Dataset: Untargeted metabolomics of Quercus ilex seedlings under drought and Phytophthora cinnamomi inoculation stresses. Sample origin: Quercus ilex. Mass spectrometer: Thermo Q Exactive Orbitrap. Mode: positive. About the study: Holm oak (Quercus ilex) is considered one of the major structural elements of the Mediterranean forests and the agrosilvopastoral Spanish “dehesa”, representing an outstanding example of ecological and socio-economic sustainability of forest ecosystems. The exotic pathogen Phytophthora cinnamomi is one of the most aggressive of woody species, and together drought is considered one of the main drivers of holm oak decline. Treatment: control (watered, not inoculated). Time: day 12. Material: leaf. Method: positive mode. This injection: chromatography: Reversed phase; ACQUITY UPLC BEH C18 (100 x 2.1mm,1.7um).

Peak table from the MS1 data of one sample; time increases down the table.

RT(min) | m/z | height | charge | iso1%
7.52 | 542.2591 | 1.2e6 | - | -
7.53 | 439.2295 | 8.6e6 | 1 | 24
7.53 | 341.2657 | 3.6e6 | - | -
7.53 | 301.2733 | 1.9e6 | - | -
7.53 | 541.2246 | 1.8e6 | - | -
7.53 | 255.1950 | 1.7e6 | - | -
7.54 | 509.3442 | 2.1e6 | 1 | 32
7.54 | 577.2976 | 1.1e6 | - | -
7.56 | 177.0543 | 9.3e6 | - | -
7.56 | 149.0230 | 7.4e6 | - | -
7.56 | 223.0961 | 6.4e6 | - | -
7.56 | 531.2767 | 2.8e6 | 1 | 27
7.56 | 163.0386 | 1.8e6 | - | -
7.56 | 181.0491 | 1.7e6 | - | -
7.57 | 381.2604 | 1.6e6 | 1 | 28
7.57 | 149.9971 | 1.1e6 | - | -
7.57 | 633.3446 | 1.1e6 | - | -
7.58 | 125.9860 | 6.7e6 | - | -
7.58 | 253.1794 | 4.4e6 | 1 | 17
7.58 | 235.1688 | 3.3e6 | 1 | 14
7.58 | 307.2627 | 3.1e6 | 1 | 20
7.58 | 288.2165 | 2.8e6 | - | -
7.58 | 758.0347 | 2.3e6 | 2 | 88
7.58 | 127.1115 | 1.8e6 | - | -
7.58 | 316.2477 | 1.5e6 | - | -
7.58 | 289.2521 | 1.4e6 | - | -
7.58 | 271.1900 | 1.2e6 | - | -
7.58 | 519.1829 | 1.2e6 | - | -
7.58 | 736.0526 | 1.1e6 | 2 | 81
7.60 | 233.1508 | 8.6e6 | 1 | 15
7.60 | 339.1773 | 8.5e6 | 1 | 17
7.60 | 175.1478 | 2.0e6 | 1 | 14
7.60 | 211.1689 | 1.9e6 | - | -
7.60 | 334.2218 | 1.7e6 | - | -
7.60 | 267.1937 | 1.1e6 | - | -
7.61 | 423.2346 | 9.8e6 | 1 | 23
7.61 | 239.2001 | 2.9e6 | - | -
7.61 | 580.2379 | 1.9e6 | - | -
7.61 | 418.2792 | 1.1e6 | - | -
7.63 | 221.1896 | 8.1e6 | 1 | 16
7.63 | 585.1932 | 6.0e6 | 1 | 33
7.63 | 147.1166 | 3.8e6 | - | -
7.63 | 527.2454 | 3.1e6 | 1 | 25
7.63 | 563.2113 | 2.0e6 | - | -
7.63 | 163.1478 | 1.1e6 | - | -
7.64 | 181.1219 | 8.9e6 | 1 | 11
7.64 | 199.1326 | 6.6e6 | - | -
7.64 | 439.2294 | 5.9e6 | 1 | 22
7.64 | 547.2140 | 4.3e6 | 1 | 29
7.64 | 213.1482 | 1.8e6 | - | -
7.64 | 639.2977 | 1.8e6 | 1 | 33
7.64 | 439.1934 | 1.4e6 | - | -
7.65 | 683.2663 | 7.3e6 | 1 | 38
7.65 | 201.1634 | 4.2e6 | 1 | 16
7.65 | 529.2612 | 4.0e6 | 1 | 26
7.65 | 421.2188 | 3.0e6 | 1 | 22
7.65 | 678.3108 | 2.8e6 | - | -
7.65 | 350.1192 | 2.6e6 | - | -
7.65 | 661.2842 | 2.2e6 | - | -
7.65 | 433.2060 | 1.5e6 | - | -
7.65 | 415.1954 | 1.4e6 | - | -
7.65 | 577.2975 | 1.2e6 | 1 | 34
7.65 | 593.1984 | 1.1e6 | - | -
7.67 | 263.1633 | 2.6e6 | 1 | 18
7.67 | 269.2082 | 1.5e6 | - | -
7.67 | 479.1881 | 1.4e6 | - | -
7.68 | 195.1740 | 2.5e6 | - | -
7.68 | 515.2834 | 2.0e6 | 1 | 27
7.68 | 345.1538 | 1.7e6 | - | -
7.68 | 814.5765 | 1.6e6 | 2 | 93
7.68 | 213.1845 | 1.5e6 | - | -
7.68 | 277.1192 | 1.4e6 | - | -
7.68 | 523.3466 | 1.2e6 | 1 | 28
7.68 | 532.3107 | 1.1e6 | - | -
7.69 | 585.2870 | 3.9e6 | 1 | 31
7.69 | 249.1456 | 1.7e6 | - | -
7.69 | 227.1637 | 1.3e6 | - | -
7.69 | 393.1875 | 1.3e6 | - | -
7.71 | 180.1355 | 7.6e6 | 1 | 9
7.71 | 182.0232 | 1.5e6 | - | -
7.72 | 223.1299 | 4.1e6 | - | -
7.72 | 277.1769 | 3.2e6 | 1 | 15
7.72 | 307.2626 | 2.1e6 | 1 | 23
7.72 | 183.1376 | 1.8e6 | - | -
7.72 | 151.1114 | 1.8e6 | - | -
7.72 | 627.3341 | 1.4e6 | - | -
7.72 | 603.3341 | 1.2e6 | - | -
7.75 | 579.2189 | 3.2e6 | 1 | 34
7.75 | 233.1507 | 2.1e6 | - | -
7.75 | 519.1827 | 1.5e6 | - | -
7.75 | 574.2637 | 1.4e6 | - | -
7.76 | 639.2400 | 2.7e6 | 1 | 30
7.76 | 539.2266 | 1.4e6 | 1 | 33
7.78 | 499.2140 | 5.6e6 | 1 | 24
7.78 | 701.1465 | 1.3e6 | 1 | 38
7.78 | 485.2348 | 1.1e6 | 1 | 19
7.79 | 455.2242 | 9.0e6 | 1 | 25
7.79 | 555.2766 | 6.8e6 | 1 | 29
7.79 | 327.2887 | 4.3e6 | 1 | 25
7.79 | 418.2790 | 3.0e6 | 1 | 22
